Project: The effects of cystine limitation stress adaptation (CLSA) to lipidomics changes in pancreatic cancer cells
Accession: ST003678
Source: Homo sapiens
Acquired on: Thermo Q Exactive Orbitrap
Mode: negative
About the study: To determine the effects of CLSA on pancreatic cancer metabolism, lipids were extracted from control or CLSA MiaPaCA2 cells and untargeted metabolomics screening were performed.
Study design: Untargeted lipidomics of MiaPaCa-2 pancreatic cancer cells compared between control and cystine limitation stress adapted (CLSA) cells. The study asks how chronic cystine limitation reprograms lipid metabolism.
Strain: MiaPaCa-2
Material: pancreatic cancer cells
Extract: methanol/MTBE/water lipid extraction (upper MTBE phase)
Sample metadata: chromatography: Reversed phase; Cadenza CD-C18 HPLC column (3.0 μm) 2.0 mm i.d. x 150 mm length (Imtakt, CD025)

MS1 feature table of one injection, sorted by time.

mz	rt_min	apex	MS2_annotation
144.9244	1.08	7.4e5
158.9763	1.11	7.1e5
144.9244	1.61	6.6e5
235.9264	1.66	7.6e5
231.9320	1.69	1.4e6
158.9763	1.69	8.3e5
248.9606	1.84	4.0e7
316.9481	1.84	3.2e7
384.9357	1.84	1.9e7
452.9232	1.84	1.3e7
306.9193	1.84	1.2e7
238.9320	1.84	8.2e6
520.9103	1.84	8.0e6
374.9070	1.84	7.7e6
442.8944	1.84	5.8e6
588.8987	1.84	5.6e6
510.8815	1.84	3.9e6
578.8701	1.84	3.9e6
308.9164	1.84	3.6e6
376.9039	1.84	2.7e6
296.8905	1.84	2.5e6
646.8585	1.84	2.5e6
240.9291	1.84	2.3e6
500.8529	1.84	2.0e6
444.8912	1.84	2.0e6
432.8657	1.84	1.9e6
714.8477	1.84	1.8e6
170.9450	1.84	1.7e6
298.8876	1.84	1.7e6
364.8782	1.84	1.6e6
228.9032	1.84	1.2e6
568.8417	1.84	1.2e6
333.9386	1.84	1.1e6
636.8299	1.84	9.8e5
502.8497	1.84	9.8e5
358.0832	1.84	8.7e5
704.8196	1.84	8.1e5
434.8624	1.84	7.4e5
265.9504	1.84	6.9e5
180.9738	1.89	1.7e7
342.0882	1.89	3.7e6
225.0621	1.89	9.4e5
264.9343	1.89	7.7e5
168.0674	1.89	7.4e5
164.0726	1.95	1.5e6
173.0826	1.95	1.1e6
144.0464	1.95	1.0e6
429.0808	1.95	8.8e5
261.1373	1.95	6.7e5
226.9665	1.95	6.5e5
158.9794	1.98	2.3e6
187.0983	1.98	1.8e6
189.1140	1.98	1.5e6
158.9763	1.98	9.5e5
175.0983	1.98	7.4e5
145.0879	2.04	4.4e6
241.1449	2.04	1.6e6	C13H21O4-
251.0962	2.04	9.3e5
211.0982	2.04	9.2e5
201.1139	2.04	8.5e5
171.1035	2.04	7.7e5
159.1035	2.09	2.0e6
221.0823	2.09	9.6e5	C12H13O4-
447.1666	2.09	9.3e5
283.0681	2.09	6.7e5
420.2510	2.15	5.3e6
173.1190	2.15	2.6e6
253.1448	2.15	1.9e6	C14H21O4-
410.2219	2.15	7.0e5
295.1553	2.15	6.7e5
374.2454	2.15	6.4e5
187.1347	2.20	1.4e6	C10H19O3-
437.2412	2.20	8.2e5
309.1710	2.20	6.9e5	C17H25O5-
293.1760	2.26	1.7e6	C17H25O4-
239.1293	2.31	1.5e6	C13H19O4-
448.1746	2.31	9.6e5
527.2709	2.31	7.6e5	C23H43O13-
431.1845	2.37	5.4e6
421.1559	2.37	1.1e6
248.9606	2.37	8.3e5
390.2403	2.37	8.0e5
194.0828	2.42	1.2e6
253.1811	2.48	8.0e5	C15H25O3-
273.1708	2.48	6.6e5	C14H25O5-
213.1502	2.48	6.4e5
388.1560	2.51	1.3e6	C24H22NO4-
394.2968	2.54	1.1e7
145.0516	2.54	2.0e6
154.9751	2.54	6.4e5
265.1479	2.67	1.5e6
215.1657	2.69	1.2e6
358.9766	2.74	5.5e6
312.9711	2.74	2.5e6
362.9707	2.74	1.5e6
316.9651	2.74	6.8e5
158.9763	2.83	9.7e5
144.9244	2.83	7.3e5
271.2279	2.87	8.6e5
269.2122	2.87	6.5e5
248.9735	3.12	1.5e6
158.9763	3.12	8.3e5
524.2784	3.27	2.8e6	LPE 22:6, C27H44NO7P [M-H]-
784.9991	3.32	6.9e5
154.9751	3.32	6.8e5
422.3282	3.39	4.7e6
500.2786	3.51	6.5e6
421.2237	3.51	1.7e6
293.1794	3.51	6.4e5
526.2941	3.60	2.0e6	LPE 22:5, C27H46NO7P [M-H]-
243.1967	3.60	7.8e5
158.9763	3.92	2.4e6
144.9244	3.92	1.2e6
264.1605	3.96	8.5e5
271.2279	4.01	8.9e5
199.1710	4.17	1.0e6
540.3307	4.35	9.8e5	LPC 16:0, C24H50NO7P [M+HCOO]-
683.3067	4.44	6.7e5
681.3005	4.48	7.6e6
158.9763	4.48	1.8e6
144.9244	4.48	1.2e6
698.2908	4.48	7.4e5
528.3096	4.51	1.0e6	LPE 22:4, C27H48NO7P [M-H]-
682.3040	4.58	2.9e6
231.9320	4.58	8.6e5
447.2758	4.58	7.9e5
540.3306	4.77	5.8e6
158.9763	4.80	2.3e6
373.2601	4.85	1.1e6
478.3306	4.85	6.1e5
566.3478	4.92	2.0e6	LPC 18:1, C26H52NO7P [M+HCOO]-
409.3441	4.92	7.8e5
423.2758	4.96	2.0e6
452.2788	5.01	1.3e6	LPE 16:0, C21H44NO7P [M-H]-
449.2914	5.16	7.9e5
478.2943	5.20	1.7e6	LPE 18:1, C23H46NO7P [M-H]-
158.9763	5.29	2.5e6
399.2758	5.35	1.3e6
231.9320	5.44	1.3e6
524.3359	5.44	9.0e5	C25H51NO8P-
144.9244	5.50	9.8e5
158.9763	5.57	2.2e6
526.3515	5.84	2.1e6	C25H53NO8P-
144.9244	5.84	1.3e6
436.2839	5.92	1.8e6	C21H43NO6P-
327.2333	6.07	2.3e6	C22H31O2-
231.9320	6.12	1.4e6
438.2996	6.19	3.1e6
174.9568	6.52	1.3e6
273.0980	6.52	1.0e6	C12H17O7-
227.2022	6.58	2.3e6
173.0462	6.58	1.7e6	C7H9O5-
327.1273	6.58	1.5e6
554.3296	6.58	1.0e6
273.2072	6.58	9.5e5
370.2968	6.58	7.5e5
435.1879	6.58	7.3e5
158.9763	6.61	4.7e6
372.1251	6.61	1.8e6
303.2332	6.88	1.7e6
144.9244	7.07	9.9e5
375.2758	7.47	3.9e6
365.2470	7.47	9.2e5
235.9265	7.47	6.9e5
418.2817	7.73	9.1e5
401.2915	7.76	8.3e6
391.2628	7.76	1.0e6
568.3637	7.83	1.4e6
375.2759	8.07	8.3e5
158.9764	8.11	3.8e6
144.9244	8.24	9.8e5
480.3101	8.32	2.3e6
190.9292	8.49	6.4e5
144.9244	8.68	8.8e5
231.9321	9.06	1.2e6
552.3671	9.10	7.1e5
929.3643	9.42	8.2e5
144.9244	9.46	7.3e5
464.3153	9.85	1.5e6	C23H47NO6P-
466.3309	10.25	1.2e6	C23H49NO6P-
231.9320	10.61	2.4e6
317.1246	10.61	1.5e6
248.9607	10.61	1.1e6
289.1295	10.61	9.2e5
610.3940	10.61	8.5e5
316.9484	10.61	8.4e5
273.1345	10.61	7.9e5
299.9194	10.61	7.4e5
375.1666	10.61	7.2e5
463.2193	10.61	6.8e5
345.1559	10.61	6.6e5
287.1139	10.61	6.3e5
255.2332	10.67	9.3e6
301.2387	10.67	5.0e6	C17H33O4-
173.0463	10.67	4.2e6
511.4734	10.67	2.3e6	C32H63O4-
273.0981	10.67	2.1e6	C12H17O7-
355.1586	10.67	1.5e6
419.1930	10.67	1.4e6
981.1831	10.67	1.2e6
245.1033	10.67	1.2e6	C11H17O6-
435.1878	10.67	1.2e6
215.0929	10.67	1.1e6
231.0878	10.67	9.3e5
391.1616	10.67	9.0e5
161.0464	10.67	8.4e5
331.1403	10.67	7.9e5
204.9737	10.67	7.6e5
361.1509	10.67	7.4e5
403.1980	10.67	7.4e5
257.1033	10.67	7.3e5
389.1823	10.67	6.3e5
158.9764	10.72	2.4e6
281.2488	10.78	2.5e6
327.2546	10.78	1.4e6	C19H35O4-
403.3072	11.47	2.5e6
403.3071	11.87	2.3e7
420.2973	11.87	5.1e6
393.2783	11.87	4.4e6
145.0516	11.87	3.5e6
173.0463	11.87	3.3e6
158.9764	11.87	2.1e6
259.1187	11.87	1.1e6
723.5993	11.87	1.0e6
419.1929	11.87	8.8e5
143.0723	11.87	8.2e5
231.0878	11.90	1.0e6	C10H15O6-
245.1032	11.90	9.3e5	C11H17O6-
231.9321	11.99	8.4e5
465.3050	12.48	3.4e6	C27H45O4S-
389.2703	12.55	9.9e5
492.3463	13.06	5.4e6
158.9763	13.51	2.3e6
283.2643	13.56	1.3e7	C18H35O2-
329.2701	13.56	8.0e6
567.5372	13.56	4.1e6	C36H71O4-
173.0462	13.56	2.9e6
231.9320	13.56	1.7e6
273.0980	13.56	1.6e6	C12H17O7-
248.9606	13.56	1.4e6
383.1900	13.56	1.2e6
231.0877	13.56	1.1e6
245.1032	13.56	1.1e6
316.9483	13.56	7.9e5
204.9736	13.56	7.1e5
391.1616	13.56	6.2e5
231.9320	13.86	3.2e6
235.9264	13.86	1.2e6
249.9782	13.86	6.2e5
190.9291	13.86	6.1e5
780.5085	14.06	6.3e5
562.3893	14.34	7.2e5
593.4071	14.53	1.3e6
417.3011	14.87	9.6e5
446.3765	15.09	6.9e5
231.9317	15.11	2.5e6
235.9261	15.11	1.4e6
249.9780	15.11	9.0e5
839.4984	15.17	6.6e5
820.5744	15.21	2.0e6
667.2679	15.35	7.9e5
922.5643	15.48	6.2e5
732.5208	15.53	7.2e5
520.3767	15.53	6.6e5	C27H55NO6P-
657.2277	15.59	4.9e6
158.9761	15.59	2.1e6
231.9317	15.64	2.2e6
235.9261	15.64	2.1e6
249.9780	15.64	1.5e6
772.5178	15.64	6.2e5
855.5084	15.76	9.3e5	C45H77O13P [M-H]-
798.5332	15.80	9.7e5
898.5650	15.99	2.7e6	C50H80NO8P [M+HCOO]-
822.5325	16.06	1.3e6
924.5800	16.06	8.5e5
848.5503	16.14	3.0e6	C46H78NO8P [M+HCOO]-
794.5591	16.19	1.5e6
881.5233	16.28	1.1e6	PI 38:6, C47H79O13P [M-H]-
810.5104	16.34	1.8e6	PE 42:10, C47H74NO8P [M-H]-
874.5654	16.45	3.4e6
760.4962	16.55	3.6e6
719.5374	16.60	1.7e7	SM 32:1;O2, C37H75N2O6P [M+HCOO]-
722.5006	16.60	1.2e7
798.5330	16.60	3.6e6
900.5805	16.60	2.2e6	C50H82NO8P [M+HCOO]-
787.5264	16.60	7.6e5	C39H77N2NaO10P-
748.5183	16.64	2.3e7
869.5234	16.64	9.7e5	PI 37:5, C46H79O13P [M-H]-
816.5047	16.64	8.2e5
824.5482	16.67	8.5e6
742.5500	16.67	2.7e6
231.9317	16.67	1.2e6
878.5901	16.70	1.1e6
774.5335	16.75	2.5e7
745.5527	16.78	2.0e7	SM 34:2;O2, C39H77N2O6P [M+HCOO]-
813.5413	16.78	6.3e5	C41H79N2NaO10P-
786.5115	16.87	1.6e6	PE 40:8, C45H74NO8P [M-H]-
564.4045	16.87	9.5e5	LPE 24:0, C29H60NO7P [M-H]-
904.6047	16.87	7.7e5
842.5232	16.90	6.7e5
850.5669	16.94	5.8e6
907.5395	16.94	1.7e6	PI 40:7, C49H81O13P [M-H]-
812.5269	16.94	8.1e5	PE 42:9, C47H76NO8P [M-H]-
876.5825	16.99	1.9e6
710.4808	16.99	1.2e6
862.5672	16.99	7.1e5
800.5497	17.03	1.8e7	C42H78NO8P [M+HCOO]-
881.5247	17.03	1.2e6	C47H79O13P [M-H]-
868.5384	17.03	6.9e5
736.4956	17.08	1.0e7
660.4633	17.08	1.1e6
806.5025	17.11	2.2e6
832.5177	17.11	2.1e6
145.0516	17.11	1.9e6
716.5361	17.11	1.1e6
763.5158	17.11	9.1e5
746.5571	17.11	8.7e5
686.4809	17.15	5.7e6
778.5083	17.15	6.6e5
678.3123	17.20	1.1e6
824.5493	17.24	8.3e6
742.5510	17.24	6.2e5
876.5822	17.31	1.6e6
235.9265	17.31	1.4e6
249.9783	17.31	9.6e5
826.5645	17.36	8.6e6
762.5120	17.36	3.4e6
951.5296	17.41	8.8e5
788.5275	17.41	8.0e5	PE 40:7, C45H76NO8P [M-H]-
883.5402	17.44	1.1e8	C47H81O13P [M-H]-
712.4962	17.44	6.3e6	PE 34:3, C39H72NO8P [M-H]-
909.5552	17.44	4.3e6	C49H83O13P [M-H]-
685.2618	17.44	3.9e6
158.9766	17.44	2.5e6
952.5336	17.44	1.1e6
857.5250	17.48	3.6e7
833.5229	17.48	2.5e7	PI 34:2, C43H79O13P [M-H]-
231.9320	17.48	3.1e6
1151.7099	17.48	2.7e6
838.5688	17.48	2.1e6
812.5491	17.48	1.8e6
807.5079	17.54	6.5e6	C41H77O13P [M-H]-
736.5180	17.54	5.8e6
762.5394	17.58	7.3e6
733.5538	17.61	1.2e7
788.5511	17.61	6.1e6	C41H78NO8P [M+HCOO]-
736.4940	17.65	3.1e6	PE 36:5, C41H72NO8P [M-H]-
758.5035	17.65	2.9e6
782.5027	17.65	1.6e6	C42H73NO10P-
754.5081	17.65	1.2e6
732.4857	17.70	4.1e6
708.5227	17.70	9.3e5
745.5068	17.74	1.6e6
769.5079	17.74	1.0e6	C42H75O10P [M-H]-
902.5975	17.74	8.8e5
876.5823	17.77	1.8e7	C48H82NO8P [M+HCOO]-
738.5112	17.77	2.0e6
694.4847	17.77	7.0e5	C39H69NO7P-
859.5406	17.81	7.5e6
719.4924	17.81	1.1e6
720.4976	17.81	8.9e5
850.5671	17.84	3.5e7
814.5658	17.88	4.1e6
739.5149	17.88	1.0e6
918.5535	17.88	7.1e5
750.5133	17.93	2.4e6	C42H74NO8P [M-H]-
808.5548	17.93	6.5e5
758.5034	17.97	2.6e6
774.5348	17.97	2.3e6
784.5189	17.97	1.9e6	C42H75NO10P-
700.4964	18.02	1.8e6	PE 33:2, C38H72NO8P [M-H]-
771.5233	18.02	6.4e5
554.4807	18.08	5.0e6	C33H64NO5-
792.5231	18.08	1.0e6
836.5880	18.13	1.1e6
788.5282	18.19	2.7e7	PE 40:7, C45H76NO8P [M-H]-
885.5557	18.19	7.1e6
747.5691	18.19	2.6e6
840.5831	18.19	6.6e5
580.4960	18.23	5.8e6	C35H66NO5-
810.5698	18.23	4.2e6
897.5557	18.23	2.3e6
736.4957	18.23	8.1e5	C41H72NO8P [M-H]-
762.5131	18.28	2.1e7
1109.7016	18.28	8.7e5	C55H101N2O20-
852.5826	18.31	4.3e7
878.5977	18.31	9.4e6
746.5154	18.31	1.3e6
726.5116	18.31	6.5e5	PE 35:3, C40H74NO8P [M-H]-
826.5648	18.34	8.7e7
671.4674	18.34	1.7e6	PA 34:2, C37H69O8P [M-H]-
847.5410	18.34	1.7e6
869.5617	18.34	1.2e6
802.5652	18.36	7.5e7
646.4558	18.36	7.0e5
871.5384	18.39	1.8e6
619.4372	18.41	7.2e5
750.5348	18.43	7.2e7
1068.6763	18.43	3.9e6
645.4528	18.43	1.5e6
